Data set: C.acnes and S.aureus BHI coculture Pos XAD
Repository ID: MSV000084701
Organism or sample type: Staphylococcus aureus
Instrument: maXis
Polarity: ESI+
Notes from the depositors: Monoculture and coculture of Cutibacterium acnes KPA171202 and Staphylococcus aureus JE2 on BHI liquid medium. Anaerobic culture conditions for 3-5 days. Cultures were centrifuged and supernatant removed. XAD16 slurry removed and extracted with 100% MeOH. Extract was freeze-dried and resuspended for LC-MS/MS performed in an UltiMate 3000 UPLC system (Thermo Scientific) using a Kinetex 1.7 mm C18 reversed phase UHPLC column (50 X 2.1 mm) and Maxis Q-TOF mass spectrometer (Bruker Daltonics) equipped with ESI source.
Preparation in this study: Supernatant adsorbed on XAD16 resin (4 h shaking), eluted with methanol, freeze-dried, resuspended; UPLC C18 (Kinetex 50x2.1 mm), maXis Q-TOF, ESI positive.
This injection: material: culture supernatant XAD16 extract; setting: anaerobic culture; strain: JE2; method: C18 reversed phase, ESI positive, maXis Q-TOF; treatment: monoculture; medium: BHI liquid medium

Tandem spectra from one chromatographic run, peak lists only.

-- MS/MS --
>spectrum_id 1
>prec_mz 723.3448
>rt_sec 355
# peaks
212.1018  24.63
229.1538  100.00
230.1567  12.99
280.2004  21.52
289.1033  16.47
308.1953  11.19
360.1398  14.73
379.1953  19.48
439.2900  62.35
440.2485  38.55
440.2907  20.86
534.2189  19.14
561.3380  11.58
589.3304  12.79

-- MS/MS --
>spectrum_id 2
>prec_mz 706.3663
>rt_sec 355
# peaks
213.0858  7.43
230.1123  100.00
231.1150  12.93
312.1544  9.88
337.2214  23.27
365.2161  26.64
383.2265  26.27
411.2218  39.16
412.2257  9.14
574.2841  12.13
594.3240  19.70
595.3259  5.34
609.3381  15.84
610.3416  6.29

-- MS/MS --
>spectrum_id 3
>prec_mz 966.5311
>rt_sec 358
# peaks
229.1535  7.79
245.1158  4.58
263.1383  12.98
326.2031  4.35
344.1799  6.00
360.1908  100.00
361.1938  21.57
381.2117  4.17
409.2074  15.56
480.2806  4.06
508.2767  19.97
509.2790  4.88
583.3242  4.15
607.3418  6.98

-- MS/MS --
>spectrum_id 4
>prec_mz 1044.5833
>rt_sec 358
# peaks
229.1532  14.28
244.1273  8.00
245.1121  100.00
274.0924  8.50
326.2057  10.72
344.1819  20.18
360.1906  21.67
373.1681  11.03
376.1897  7.74
440.2500  10.86
583.3221  26.86
584.3257  8.53
827.4313  41.67
828.4359  14.95

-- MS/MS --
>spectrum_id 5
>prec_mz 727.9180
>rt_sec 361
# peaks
147.0768  7.18
169.1329  15.43
227.1047  6.78
229.1539  21.03
230.1130  8.59
244.1280  100.00
245.1298  13.46
338.1327  8.72
344.1800  8.49
409.2065  9.16
437.2018  19.25
440.2471  13.29
550.2857  8.02
607.3128  9.14

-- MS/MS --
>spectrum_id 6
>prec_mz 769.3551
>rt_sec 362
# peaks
120.0789  4.93
133.0843  6.48
183.1498  8.25
197.1306  4.68
211.1419  8.84
213.1248  5.89
229.1521  21.48
230.1130  6.17
244.1275  6.16
245.1168  6.20
263.1356  5.69
344.1810  4.96
672.2967  8.91
769.3528  100.00

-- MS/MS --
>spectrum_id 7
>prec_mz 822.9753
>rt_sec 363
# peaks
133.0849  4.16
191.1251  3.96
215.1398  3.90
226.1559  4.97
229.1534  10.41
230.1145  4.57
245.1124  8.34
254.1489  6.34
263.1375  17.03
264.1434  3.82
360.1911  100.00
361.1932  25.07
362.1954  5.22
638.3477  7.53

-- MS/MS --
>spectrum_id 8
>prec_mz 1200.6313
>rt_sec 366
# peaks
229.1539  10.42
383.2275  100.00
384.2304  21.48
399.2037  7.86
411.2230  17.25
412.2266  5.38
574.2865  24.19
575.2908  6.99
627.3489  75.73
628.3532  27.44
629.3552  5.67
790.4165  15.78
791.4202  6.51
818.4094  6.23

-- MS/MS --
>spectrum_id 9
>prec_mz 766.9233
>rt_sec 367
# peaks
169.1332  16.20
227.1023  23.90
344.1803  91.46
345.1831  17.04
381.2112  25.34
409.2071  78.71
410.2104  17.60
455.2644  15.27
480.2803  25.63
508.2754  100.00
509.2787  28.08
583.3239  66.60
584.3264  24.27
607.3445  37.87

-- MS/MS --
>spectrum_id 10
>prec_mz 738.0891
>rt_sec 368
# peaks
199.1065  19.81
226.1548  52.00
227.1029  40.45
229.1536  32.84
244.1285  16.50
254.1483  29.76
342.1797  20.81
344.1802  100.00
345.1858  22.47
440.2472  18.64
455.2646  20.53
583.3246  59.08
584.3284  18.71
638.3499  22.55

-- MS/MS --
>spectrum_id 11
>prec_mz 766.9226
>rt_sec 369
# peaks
169.1325  17.85
227.1013  25.59
310.1382  17.14
344.1798  93.51
345.1829  15.17
381.2115  25.32
409.2065  72.71
410.2102  16.58
480.2800  22.72
508.2747  100.00
509.2770  28.71
583.3223  69.24
584.3251  22.34
607.3424  39.67

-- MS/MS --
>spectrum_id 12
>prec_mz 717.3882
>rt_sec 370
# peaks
169.1324  11.36
245.1118  100.00
246.1154  11.84
310.1378  10.03
381.2120  16.20
409.2068  46.04
410.2099  10.50
455.2631  11.83
480.2813  13.06
508.2753  45.87
509.2768  14.15
583.3232  40.55
584.3236  16.14
607.3453  15.77

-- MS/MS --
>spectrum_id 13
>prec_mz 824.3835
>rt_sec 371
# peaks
212.1021  20.74
229.1540  100.00
230.1562  10.63
288.1175  11.53
376.1495  10.60
440.2487  62.60
441.2517  10.69
473.1674  16.94
491.1757  57.28
492.1793  14.92
534.2191  29.93
562.2141  39.43
563.2163  9.99
647.3040  20.53

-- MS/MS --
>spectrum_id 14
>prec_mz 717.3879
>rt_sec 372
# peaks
169.1334  12.61
245.1123  100.00
246.1155  10.47
310.1387  11.69
381.2120  18.87
409.2071  46.00
410.2105  9.52
455.2641  11.54
480.2811  11.67
508.2753  43.41
509.2785  12.71
583.3230  42.07
584.3259  15.14
607.3438  14.05

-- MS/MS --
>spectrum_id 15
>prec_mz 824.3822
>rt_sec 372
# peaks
212.1017  23.22
217.0806  12.32
229.1538  100.00
288.1185  13.32
376.1479  15.10
440.2479  58.59
441.2511  15.69
473.1646  19.87
491.1758  60.84
492.1793  14.32
534.2178  24.29
562.2132  37.77
563.2164  12.70
647.3039  19.23

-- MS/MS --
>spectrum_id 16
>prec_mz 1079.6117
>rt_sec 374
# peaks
229.1530  8.81
245.1176  7.58
326.2047  3.87
344.1819  5.18
409.2060  12.04
440.2449  3.87
473.2743  100.00
474.2791  30.91
475.2822  3.66
508.2770  13.79
509.2819  4.84
583.3235  5.29
607.3501  7.26
827.4396  3.95

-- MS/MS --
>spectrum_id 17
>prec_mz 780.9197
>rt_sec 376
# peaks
120.0782  20.64
166.0863  45.46
169.1328  21.73
227.1012  29.44
229.1558  43.77
244.1266  23.85
245.1147  32.28
344.1794  100.00
437.2022  50.98
473.2746  38.62
508.2715  22.66
536.2703  68.07
583.3215  53.27
635.3376  30.59

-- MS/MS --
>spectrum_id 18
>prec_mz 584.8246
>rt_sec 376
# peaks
133.0835  8.39
183.1493  14.06
229.1521  14.67
230.1128  58.40
231.1185  11.22
245.1273  10.51
255.1111  7.28
263.1379  45.87
303.2067  16.33
331.1971  20.39
337.2232  17.80
360.1899  100.00
361.1932  14.67
368.1963  10.40

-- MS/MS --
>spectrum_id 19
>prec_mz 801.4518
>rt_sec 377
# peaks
213.1249  5.00
215.1355  4.88
217.1210  3.74
229.1538  14.45
244.1331  5.09
245.1110  7.24
263.1382  9.27
326.2055  4.01
344.1822  6.81
360.1910  100.00
361.1934  19.96
583.3207  4.21
638.3507  8.85
799.5026  12.89

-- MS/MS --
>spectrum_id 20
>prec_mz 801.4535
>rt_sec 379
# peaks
133.0851  21.20
177.1133  19.58
215.1392  16.28
229.1539  30.22
244.1286  27.25
245.1133  19.17
263.1397  21.58
344.1787  14.58
360.1907  100.00
361.1942  27.81
375.1373  12.60
489.2200  12.70
638.3491  15.20
799.5017  41.43

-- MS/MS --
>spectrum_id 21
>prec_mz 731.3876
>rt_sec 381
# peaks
169.1324  14.33
227.0986  11.05
229.1518  19.85
245.1124  100.00
246.1156  13.82
342.1783  10.55
344.1797  18.27
409.2050  11.45
437.2039  30.00
455.2638  12.16
536.2706  35.67
537.2789  10.35
583.3237  38.23
584.3240  17.71

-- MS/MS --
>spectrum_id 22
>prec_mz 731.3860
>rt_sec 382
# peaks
133.0848  18.71
227.1004  19.38
229.1540  38.43
244.1281  13.94
245.1118  100.00
338.1340  18.09
344.1810  20.72
409.2061  19.56
437.2038  42.41
455.2645  15.94
536.2684  37.48
583.3210  49.71
584.3277  21.88
635.3397  14.47

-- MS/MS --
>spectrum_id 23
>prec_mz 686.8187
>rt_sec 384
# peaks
167.0813  16.72
212.1017  25.81
215.1372  16.64
229.1534  100.00
230.1595  20.89
245.1125  91.94
353.2290  61.23
354.2306  16.64
360.1890  17.30
440.2501  27.81
455.2640  17.99
534.2194  17.48
583.3214  36.08
638.3486  15.81

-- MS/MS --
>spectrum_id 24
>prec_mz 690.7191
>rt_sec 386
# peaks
133.0858  14.01
177.1109  14.05
183.1125  7.90
229.1535  22.28
245.1125  100.00
246.1146  7.82
342.1791  14.09
343.1831  6.15
406.1942  9.56
455.2676  13.49
537.3063  6.19
583.3237  23.06
584.3257  8.73
638.3498  13.11

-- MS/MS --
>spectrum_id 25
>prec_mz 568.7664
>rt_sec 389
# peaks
133.0855  22.16
169.0952  14.31
177.1110  17.86
186.1232  100.00
187.1271  12.74
201.1233  31.84
214.1169  20.78
284.1234  66.46
312.1544  32.37
330.1626  14.26
369.2106  11.11
397.2066  29.05
398.2113  10.66
496.2733  13.53

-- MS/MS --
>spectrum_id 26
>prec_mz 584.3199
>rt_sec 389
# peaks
116.0714  14.15
133.0845  20.69
164.0459  17.74
183.1481  63.62
184.1518  10.26
211.1429  54.88
212.1452  9.30
227.1059  9.89
229.1532  20.28
231.1242  100.00
232.1246  12.45
245.1255  10.03
259.1173  63.62
326.2083  15.56

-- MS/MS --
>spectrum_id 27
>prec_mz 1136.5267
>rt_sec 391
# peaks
245.1134  12.78
284.1220  17.09
397.2068  35.52
496.2783  33.25
610.3173  25.93
611.3192  14.60
709.3854  20.78
825.4374  56.35
826.4399  18.25
923.4138  86.57
924.4171  41.28
925.4218  13.73
1038.5518  20.89
1136.5250  100.00

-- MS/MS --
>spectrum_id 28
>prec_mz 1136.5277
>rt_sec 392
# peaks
284.1212  18.49
397.2076  42.48
496.2759  29.13
610.3183  29.17
625.3177  16.06
709.3932  27.12
710.3935  12.81
825.4361  63.48
826.4393  21.50
923.4131  91.65
924.4159  50.78
1038.5514  27.98
1039.5479  14.29
1136.5250  100.00

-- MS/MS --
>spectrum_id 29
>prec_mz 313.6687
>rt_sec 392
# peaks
116.0698  13.64
152.0567  3.43
156.1016  2.15
178.0617  9.83
188.0440  2.26
205.0704  4.04
206.0549  33.08
211.1429  2.30
217.0695  3.40
273.1335  100.00
274.1352  17.48
275.1360  2.41
301.1263  8.94
302.1343  4.25

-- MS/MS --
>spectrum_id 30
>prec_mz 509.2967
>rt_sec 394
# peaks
116.0730  13.17
133.0851  17.15
156.1031  25.24
170.0602  10.47
177.1055  9.06
183.1505  13.92
211.1448  8.58
227.1187  18.19
229.1527  35.57
245.1210  10.28
273.1312  12.62
274.1336  9.80
281.1485  100.00
282.1496  16.48

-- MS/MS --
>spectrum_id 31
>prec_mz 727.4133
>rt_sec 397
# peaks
133.0851  7.89
177.1103  7.31
183.1489  10.22
211.1431  7.51
229.1535  100.00
230.1566  14.99
261.1338  75.73
262.1374  10.61
289.1288  74.32
290.1313  13.04
386.1815  21.22
387.1831  5.43
439.2908  13.68
473.2753  6.80

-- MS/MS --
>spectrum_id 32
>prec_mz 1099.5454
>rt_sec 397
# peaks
183.1478  5.02
230.1130  17.91
337.2223  39.16
338.2266  9.02
359.1577  10.39
365.2163  68.75
366.2206  14.62
440.2484  7.20
506.2273  7.42
594.3234  100.00
595.3264  33.57
596.3304  7.29
660.3029  5.21
870.4408  5.94

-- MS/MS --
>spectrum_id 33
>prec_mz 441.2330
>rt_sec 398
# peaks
116.0698  5.33
133.0580  16.03
136.0734  13.93
155.0806  5.50
183.1483  9.04
185.1348  6.38
195.0690  5.63
213.0870  55.03
217.1265  6.81
229.1585  8.56
230.1132  100.00
231.1167  9.87
239.0990  5.37
319.1540  5.41

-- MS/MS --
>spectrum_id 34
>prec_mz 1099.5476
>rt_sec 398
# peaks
183.1484  4.73
230.1122  20.23
252.1321  5.58
337.2218  40.82
338.2253  7.65
359.1594  13.10
365.2174  72.31
366.2213  17.98
440.2493  5.67
506.2292  6.84
594.3237  100.00
595.3263  30.13
596.3300  6.34
870.4395  5.21

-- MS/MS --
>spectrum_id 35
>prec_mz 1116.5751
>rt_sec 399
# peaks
229.1554  6.81
230.1117  16.64
245.1139  7.19
337.2230  29.00
338.2230  7.76
344.1807  6.65
359.1601  6.25
365.2184  60.55
366.2209  14.94
440.2495  5.79
594.3243  100.00
595.3276  34.18
596.3287  6.65
870.4335  6.44

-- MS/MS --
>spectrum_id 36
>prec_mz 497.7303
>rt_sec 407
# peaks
116.0706  100.00
133.0864  58.98
136.0742  88.43
211.1433  19.09
215.1409  46.17
231.0575  27.56
233.1279  51.61
244.0923  45.14
248.0846  22.88
261.1215  27.56
267.0821  18.81
267.1330  42.99
341.1078  24.67
359.1187  36.11

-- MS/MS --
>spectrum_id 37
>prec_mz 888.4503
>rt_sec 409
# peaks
155.0805  5.51
229.1537  55.03
230.1565  7.07
252.1307  2.52
270.1428  2.63
286.1760  18.29
287.1776  3.14
337.2206  3.72
359.1582  24.68
360.1604  5.36
365.2176  3.17
383.2273  100.00
384.2303  20.41
506.2273  4.67

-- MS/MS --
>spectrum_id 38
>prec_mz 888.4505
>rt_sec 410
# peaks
155.0812  8.63
229.1539  53.61
230.1569  8.76
252.1326  3.51
286.1752  20.42
287.1751  4.20
337.2242  4.78
344.1804  4.28
359.1586  33.11
360.1595  5.48
365.2150  4.15
383.2274  100.00
384.2303  21.72
506.2253  7.84

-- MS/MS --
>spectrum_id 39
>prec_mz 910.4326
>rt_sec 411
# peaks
133.0849  4.55
229.1554  22.84
230.1147  5.59
230.1559  8.28
244.1273  16.27
245.1132  6.92
344.1772  6.22
383.2262  19.95
384.2297  16.99
385.2320  4.88
473.2735  4.77
797.3490  9.17
798.3463  4.91
910.4346  100.00

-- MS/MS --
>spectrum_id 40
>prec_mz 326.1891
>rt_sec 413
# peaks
116.0708  24.71
137.0727  7.40
147.0730  12.20
151.1212  10.83
169.1353  18.15
178.0745  7.91
179.1164  100.00
180.1191  14.32
184.1310  17.40
197.1275  16.48
207.1110  49.98
227.1020  9.97
244.1280  38.13
324.1902  71.44

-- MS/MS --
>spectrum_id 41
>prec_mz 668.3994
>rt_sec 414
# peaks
129.0894  3.20
133.0854  25.24
147.0749  10.13
147.1008  5.10
173.1163  4.46
177.1107  12.71
191.1258  5.76
221.1397  5.09
227.1024  5.58
229.1541  6.93
244.1277  100.00
245.1302  11.55
309.1788  25.63
310.1832  4.66

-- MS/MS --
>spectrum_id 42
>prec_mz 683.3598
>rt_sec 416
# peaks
133.0611  3.31
133.0857  6.12
177.1123  4.19
213.0864  11.30
229.1515  2.67
230.1127  100.00
231.1157  10.35
244.1272  6.23
327.1884  3.77
329.1835  3.15
355.1843  7.78
356.1864  2.35
454.2541  2.01

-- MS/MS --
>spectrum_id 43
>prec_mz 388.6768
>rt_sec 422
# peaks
136.0749  54.15
137.0769  8.02
159.0803  15.86
187.0733  6.60
188.0681  10.24
197.1278  76.22
198.1320  11.37
203.1016  100.00
204.1070  14.26
225.1241  14.70
340.1503  12.73
355.2641  14.36
366.1702  6.16
383.1881  9.38

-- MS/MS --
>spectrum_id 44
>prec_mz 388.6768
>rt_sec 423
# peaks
106.0483  9.53
136.0752  74.71
159.0743  32.15
183.1130  8.67
185.0909  13.82
187.0742  8.15
188.0678  10.66
197.1289  83.40
198.1288  10.30
203.1015  100.00
225.1210  37.77
255.1671  7.82
340.1509  10.42
348.1559  7.50

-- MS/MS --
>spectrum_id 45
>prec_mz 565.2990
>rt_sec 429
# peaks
133.0841  18.03
177.1112  20.51
191.1255  8.81
193.0963  71.34
194.0977  10.27
213.0878  13.13
221.0924  32.67
226.1167  31.18
230.1125  100.00
231.1143  15.19
339.1999  10.63
446.2027  20.84
468.2461  22.97
559.2941  8.49

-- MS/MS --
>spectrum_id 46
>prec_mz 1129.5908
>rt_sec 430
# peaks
221.0905  23.25
226.1180  14.98
230.1120  25.73
446.2026  42.26
468.2475  21.48
559.2863  48.73
560.2931  17.98
688.3306  100.00
689.3354  37.21
690.3343  12.41
801.4157  76.95
802.4220  30.52
900.4824  33.20
901.4814  18.52

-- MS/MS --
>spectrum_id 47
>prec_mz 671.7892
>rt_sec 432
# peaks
101.0603  14.69
129.0896  19.76
133.0849  100.00
147.1010  33.13
173.1181  16.52
177.1116  91.06
178.1136  13.10
191.1261  36.74
205.1425  16.39
221.1372  23.83
235.1528  15.84
239.1460  13.17
245.1124  57.47
247.0862  18.98

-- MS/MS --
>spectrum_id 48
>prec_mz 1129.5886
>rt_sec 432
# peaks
221.0914  42.09
229.1537  25.88
230.1121  30.18
245.1132  24.73
326.2027  22.80
344.1776  24.34
446.1980  33.06
559.2847  47.02
560.2922  21.20
688.3344  100.00
689.3327  37.79
801.4113  72.02
802.4192  42.80
900.4882  36.96

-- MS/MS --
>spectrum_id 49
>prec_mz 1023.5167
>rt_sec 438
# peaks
133.0864  7.60
217.1293  6.76
229.1566  13.38
230.1577  5.92
245.1115  17.07
286.1770  6.66
344.1810  7.21
383.2263  47.29
384.2317  26.76
385.2303  5.39
405.2100  6.05
627.3434  9.05
628.3478  9.16
1023.5223  100.00

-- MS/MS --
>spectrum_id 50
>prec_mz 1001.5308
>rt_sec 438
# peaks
155.0821  4.13
217.1334  8.90
229.1542  44.36
230.1566  6.22
245.1240  9.46
286.1754  16.43
287.1791  3.59
365.2101  3.54
383.2270  100.00
384.2311  18.20
399.2014  9.03
472.2420  12.82
627.3489  16.89
628.3542  7.73

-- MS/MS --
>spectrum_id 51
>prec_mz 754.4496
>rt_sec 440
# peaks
174.1261  16.41
188.1406  10.58
229.1523  8.98
244.1283  100.00
245.1287  20.72
287.2099  30.71
315.2060  59.13
316.2094  8.24
376.2213  9.25
412.2553  15.19
440.2489  17.47
473.2740  35.72
474.2773  13.50
511.3257  12.99

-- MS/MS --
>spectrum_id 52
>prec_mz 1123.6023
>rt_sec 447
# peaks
295.1643  47.73
344.1798  67.33
392.2160  52.69
454.2273  15.61
472.2389  47.97
511.2889  24.94
539.2849  89.84
540.2891  29.42
583.3198  50.44
584.3247  19.73
652.3690  100.00
653.3734  37.74
780.4297  28.98
781.4354  18.65

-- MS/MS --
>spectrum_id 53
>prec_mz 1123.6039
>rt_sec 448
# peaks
295.1621  47.85
344.1796  64.11
345.1830  14.39
392.2157  56.45
472.2393  29.05
511.2920  28.22
539.2849  100.00
540.2899  32.67
583.3227  46.63
584.3269  15.98
652.3706  70.17
653.3745  34.13
780.4285  24.44
781.4330  14.76

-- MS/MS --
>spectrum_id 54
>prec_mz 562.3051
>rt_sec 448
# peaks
133.0840  34.64
199.1069  60.11
217.1332  67.04
227.1014  100.00
229.1549  29.25
245.1279  85.35
295.1654  90.62
326.1687  28.32
344.1779  67.92
358.2088  35.64
392.2172  35.47
455.2624  41.36
472.2968  28.47
486.2650  45.87

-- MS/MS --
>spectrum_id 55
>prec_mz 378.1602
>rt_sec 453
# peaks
95.0881  2.03
120.0810  4.15
130.0643  34.84
131.0635  3.58
245.1079  7.92
247.0888  2.01
346.0904  2.04
346.1323  12.10
347.1408  100.00
348.1442  27.42
349.1515  2.03

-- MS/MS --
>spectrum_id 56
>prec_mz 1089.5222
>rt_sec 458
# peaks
233.1302  19.13
245.1165  14.75
261.1239  61.72
262.1245  16.16
344.1827  17.91
376.1846  100.00
377.1923  20.45
454.1932  44.48
455.1957  12.39
573.2618  15.10
601.2582  54.64
602.2625  18.36
714.3437  46.09
715.3433  19.81

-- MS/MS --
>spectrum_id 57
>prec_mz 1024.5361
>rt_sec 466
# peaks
245.1114  56.35
295.1639  57.81
314.1869  28.12
355.1644  17.83
373.1728  17.53
392.2157  70.90
511.2901  32.81
539.2861  100.00
540.2917  26.39
583.3243  47.00
584.3309  21.36
652.3712  48.63
653.3734  25.68
780.4248  16.99

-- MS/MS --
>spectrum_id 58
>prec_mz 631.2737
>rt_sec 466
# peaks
130.0620  12.04
147.0740  6.57
183.0915  12.13
183.1496  8.31
184.0736  23.79
229.0965  100.00
229.1544  11.16
230.0981  14.72
241.0803  14.34
258.1076  15.45
259.1082  7.28
276.1188  12.34
356.1588  5.86
375.1953  6.63

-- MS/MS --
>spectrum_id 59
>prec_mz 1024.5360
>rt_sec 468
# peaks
245.1132  60.55
295.1644  70.51
355.1610  19.40
373.1705  23.01
392.2170  78.27
393.2178  19.69
511.2914  35.84
539.2860  100.00
540.2866  35.33
583.3244  41.94
584.3213  21.35
652.3701  74.07
653.3733  36.06
780.4318  20.36

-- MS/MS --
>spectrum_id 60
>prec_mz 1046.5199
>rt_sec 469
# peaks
229.1542  17.08
244.1321  7.43
245.1103  17.37
295.1646  13.29
373.1743  7.40
393.2158  8.86
539.2899  23.16
540.2905  23.16
583.3158  10.19
584.3376  9.55
652.3741  13.98
653.3730  14.93
781.4295  11.78
1046.5190  100.00

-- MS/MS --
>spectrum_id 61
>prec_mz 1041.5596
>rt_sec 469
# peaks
245.1122  51.07
295.1634  63.04
314.1837  18.53
373.1726  29.88
392.2184  53.17
455.2637  25.63
511.2895  28.22
539.2872  100.00
540.2867  28.15
583.3205  55.52
584.3270  23.28
652.3703  64.26
653.3724  34.13
780.4278  37.72

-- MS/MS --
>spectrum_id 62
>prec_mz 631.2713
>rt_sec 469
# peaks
183.0922  12.94
183.1449  12.17
184.0744  27.93
184.0981  13.46
211.1405  14.47
229.0959  100.00
229.1532  19.79
230.1019  11.99
231.1101  10.63
258.1074  24.74
259.0955  9.57
263.1365  16.71
328.1682  11.16
485.2118  10.22

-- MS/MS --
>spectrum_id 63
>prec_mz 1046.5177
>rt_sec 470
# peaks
229.1543  5.55
245.1106  13.56
295.1666  9.72
373.1662  5.70
392.2189  7.81
539.2864  11.57
540.2861  15.14
583.3197  14.77
584.3238  8.80
652.3708  8.39
653.3709  8.96
654.3739  6.04
781.4252  6.93
1046.5190  100.00

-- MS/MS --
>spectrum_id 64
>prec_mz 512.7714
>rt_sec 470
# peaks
120.0772  11.03
170.1186  8.24
195.1131  9.22
217.1324  18.55
245.1148  100.00
246.1231  15.34
295.1645  35.47
342.1771  17.46
355.1607  8.21
358.2123  10.99
375.2395  8.24
392.2154  10.57
427.2701  11.12
455.2666  18.10

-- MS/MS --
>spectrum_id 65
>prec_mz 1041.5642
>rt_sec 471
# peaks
245.1118  42.60
295.1652  38.84
296.1672  16.09
355.1624  14.31
373.1694  42.82
392.2148  49.73
511.2903  31.47
539.2866  100.00
540.2863  29.35
583.3231  48.71
584.3276  22.28
652.3686  74.02
653.3744  28.49
780.4288  43.53

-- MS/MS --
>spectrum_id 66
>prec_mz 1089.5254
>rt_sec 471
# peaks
229.1544  17.07
233.1263  23.10
261.1209  48.00
279.1330  9.61
376.1846  100.00
377.1880  25.85
454.1887  50.98
455.1928  17.02
489.2673  11.68
573.2613  25.90
601.2610  72.66
602.2698  37.52
714.3423  33.69
715.3449  14.26

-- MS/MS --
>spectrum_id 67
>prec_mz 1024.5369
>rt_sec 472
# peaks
245.1138  52.05
295.1636  75.44
355.1620  22.24
373.1711  21.58
392.2169  73.00
455.2649  18.42
511.2904  38.09
539.2874  100.00
540.2875  34.11
583.3218  51.12
584.3240  19.82
652.3722  56.49
653.3723  19.40
780.4276  19.15

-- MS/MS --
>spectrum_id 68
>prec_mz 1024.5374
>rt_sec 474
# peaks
245.1125  51.42
295.1642  77.25
355.1607  17.50
373.1692  29.49
392.2178  73.49
393.2196  16.27
455.2636  16.50
511.2909  43.51
539.2859  100.00
540.2891  39.45
583.3244  51.86
652.3696  73.00
653.3742  22.55
780.4311  16.65

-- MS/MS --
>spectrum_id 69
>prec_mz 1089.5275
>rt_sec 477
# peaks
233.1298  16.43
244.1266  13.39
245.1084  11.74
261.1216  51.86
376.1849  100.00
377.1873  28.93
454.1891  73.97
455.2085  13.50
489.2746  15.71
573.2642  10.64
601.2584  62.84
602.2686  23.27
714.3430  43.99
715.3470  21.50

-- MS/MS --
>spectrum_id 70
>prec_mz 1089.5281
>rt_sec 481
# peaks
116.0704  9.80
211.1418  11.87
229.1557  13.29
233.1258  16.53
261.1236  44.38
262.1251  11.18
344.1849  10.11
376.1864  100.00
377.1906  14.31
454.1920  54.54
489.2730  12.55
601.2573  66.70
602.2709  22.62
714.3397  42.75

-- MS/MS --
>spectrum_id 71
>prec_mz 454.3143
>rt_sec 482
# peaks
109.1001  8.68
139.0749  10.46
142.1212  100.00
156.1351  15.65
174.1517  12.51
195.1361  29.66
196.1416  13.87
213.0659  23.40
229.1564  23.47
280.1388  8.82
314.1941  16.28
354.2274  41.46
357.2762  8.53
454.3129  14.01

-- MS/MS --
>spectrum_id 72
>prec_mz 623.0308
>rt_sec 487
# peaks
174.1264  11.63
342.1779  13.20
373.9598  13.69
393.9700  29.36
395.9703  9.90
413.9761  12.19
415.9708  20.52
455.9862  28.07
475.9912  32.82
477.9885  57.06
540.0064  94.95
541.0187  9.56
558.0214  49.77
623.0338  100.00

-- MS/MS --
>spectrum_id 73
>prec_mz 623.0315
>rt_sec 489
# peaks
229.1552  8.32
267.9370  8.36
289.9441  13.04
331.9581  8.98
393.9654  15.36
413.9727  13.66
455.9875  23.48
457.9799  8.70
475.9993  15.22
477.9922  31.10
540.0072  74.03
541.0006  15.12
558.0200  20.14
623.0332  100.00

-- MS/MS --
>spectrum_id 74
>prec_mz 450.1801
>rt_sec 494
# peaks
130.0650  49.61
131.0680  5.30
176.1433  5.67
232.0983  12.89
244.1024  4.82
245.1062  53.71
246.1097  14.07
257.1075  17.14
259.1244  4.63
275.1180  24.00
276.1277  4.78
303.1125  8.36
321.1212  100.00
322.1223  16.69

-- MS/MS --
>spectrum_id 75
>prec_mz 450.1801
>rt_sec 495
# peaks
120.0817  4.26
130.0645  59.77
131.0672  9.08
158.0590  4.49
232.0979  9.66
245.1051  57.28
246.1122  28.27
257.1043  25.81
259.1245  7.83
275.1167  34.52
276.1190  5.45
303.1070  8.94
321.1217  100.00
322.1237  21.90

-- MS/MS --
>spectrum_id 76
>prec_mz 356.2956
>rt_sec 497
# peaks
98.0636  5.18
107.0838  7.32
119.0554  9.35
133.0665  9.30
144.0429  5.41
183.0546  6.37
227.0826  6.99
229.0579  7.50
282.1031  36.57
283.1052  6.82
284.0929  5.47
310.0961  100.00
311.0978  20.28
328.1095  18.76

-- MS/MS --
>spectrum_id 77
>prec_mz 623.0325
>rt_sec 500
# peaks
170.0594  10.29
331.9539  11.10
352.9476  9.56
391.9736  9.02
393.9718  30.95
413.9788  25.87
415.9689  20.72
455.9930  13.30
475.9824  24.40
477.9893  45.52
478.9871  12.83
540.0035  100.00
558.0140  43.84
623.0327  94.74

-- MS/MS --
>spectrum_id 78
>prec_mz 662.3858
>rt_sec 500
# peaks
136.0712  9.89
159.0972  8.97
176.1431  22.79
197.1327  6.77
203.1028  10.93
229.0947  6.36
229.1544  10.70
263.1391  83.20
275.2062  6.48
360.1914  100.00
361.1934  23.83
362.1949  9.02
392.1835  8.39
527.1754  6.77

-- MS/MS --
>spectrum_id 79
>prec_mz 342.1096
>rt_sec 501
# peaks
108.0839  6.51
139.0770  6.43
181.0751  8.70
182.0766  8.94
187.1492  9.72
199.0876  100.00
200.0874  22.41
201.0718  8.39
207.0752  6.03
209.0659  7.21
227.0816  28.37
229.1530  8.23
277.1057  6.27
285.1504  6.03

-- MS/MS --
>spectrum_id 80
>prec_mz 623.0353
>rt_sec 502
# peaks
155.0840  9.04
211.1426  13.79
290.9257  11.66
331.9455  14.47
393.9691  32.54
413.9794  9.04
415.9699  11.78
455.9897  17.15
475.9958  21.70
477.9906  43.85
540.0046  100.00
541.0131  13.40
558.0143  25.79
623.0336  98.63

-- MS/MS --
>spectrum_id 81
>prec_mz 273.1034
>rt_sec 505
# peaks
95.0829  9.95
96.0919  8.67
135.1154  7.91
160.0693  8.67
163.1469  7.23
167.0579  35.86
168.0590  11.98
185.0688  100.00
186.0785  8.82
191.0842  29.17
192.0866  12.13
213.0664  8.06
226.1384  7.23
273.1003  35.57

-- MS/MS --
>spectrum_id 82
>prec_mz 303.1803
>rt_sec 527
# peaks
121.0142  6.51
137.0100  5.47
153.0019  6.51
155.0192  27.59
156.0160  3.09
156.9946  3.43
171.0137  100.00
172.0145  13.01
173.0141  8.02
192.0128  5.17
203.0933  5.87
221.1010  13.31
237.0952  15.14
303.1808  12.94

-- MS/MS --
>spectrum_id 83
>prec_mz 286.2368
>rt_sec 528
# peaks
95.0832  3.07
117.0660  2.92
121.0132  13.00
137.0105  5.89
153.0021  3.55
155.0177  20.50
156.9982  6.29
171.0127  100.00
172.0132  8.93
172.9954  4.59
173.1286  4.37
225.1547  3.34
237.0947  3.10
238.1026  7.59

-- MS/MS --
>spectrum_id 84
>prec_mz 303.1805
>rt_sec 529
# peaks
133.0349  15.03
137.0090  5.74
150.0569  3.60
151.1475  5.19
153.0032  11.66
155.0175  26.59
171.0139  100.00
172.0132  17.90
173.0118  13.94
230.0822  10.61
237.0937  13.53
238.1032  4.55
256.1910  3.92
303.1791  10.16

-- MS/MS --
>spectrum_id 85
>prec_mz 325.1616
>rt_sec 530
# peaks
140.0540  5.83
155.0205  5.55
167.0594  27.98
171.0113  24.94
179.0795  5.87
181.0673  5.18
185.0712  100.00
186.0740  15.20
213.0662  51.03
214.0685  6.90
224.0814  6.38
237.1007  6.95
280.1437  83.79
281.1465  17.40

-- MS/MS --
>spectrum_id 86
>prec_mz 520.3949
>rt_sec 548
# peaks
117.0872  13.45
126.0229  5.20
175.1327  5.67
229.1583  5.09
233.1752  13.56
245.0919  4.91
247.1010  5.38
251.1258  4.85
291.2233  8.59
360.0920  4.85
401.1985  5.09
407.2860  5.55
517.3701  100.00
518.3725  64.60

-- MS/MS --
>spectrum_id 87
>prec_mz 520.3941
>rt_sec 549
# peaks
115.0761  6.17
117.0905  9.02
157.1212  3.18
175.1319  12.68
176.0617  3.22
186.1278  3.18
221.1111  3.63
233.1730  14.37
237.1181  3.03
291.2173  6.17
331.1959  3.07
517.3672  100.00
518.2710  5.16
518.3748  54.83

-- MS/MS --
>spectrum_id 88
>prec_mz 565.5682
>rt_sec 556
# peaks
157.0077  5.60
201.1027  6.06
281.2930  21.46
282.2318  7.10
282.2802  80.76
283.2769  13.38
299.3056  12.13
302.1769  5.55
309.3248  15.87
310.1194  6.06
310.3098  100.00
311.3092  23.69
327.3400  9.95
328.3366  5.70

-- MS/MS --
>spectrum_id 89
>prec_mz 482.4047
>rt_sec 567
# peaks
133.0865  70.46
134.0930  3.56
151.0980  3.41
177.1120  19.04
178.1096  5.73
195.1214  30.32
211.1184  3.12
221.1413  3.49
239.1496  19.63
283.1758  100.00
284.1916  5.10
368.1855  3.67
417.1840  3.45
480.2246  3.49

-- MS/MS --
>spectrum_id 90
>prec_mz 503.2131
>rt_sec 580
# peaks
130.0639  7.41
131.0656  7.82
146.0574  5.20
156.0750  6.12
183.0882  12.95
184.0751  48.80
185.0806  8.74
188.0699  12.12
229.0957  100.00
230.1037  9.33
237.0519  5.91
255.1479  8.78
257.0882  5.25
501.3751  14.90

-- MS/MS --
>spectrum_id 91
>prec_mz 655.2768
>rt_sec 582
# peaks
183.1509  6.57
193.1133  7.46
198.1467  6.41
208.9519  6.16
234.0161  9.57
244.1246  11.92
267.1189  6.08
292.2335  5.92
349.1586  6.32
369.1694  6.16
395.1265  6.41
453.1593  6.16
653.3362  8.51
655.2751  100.00
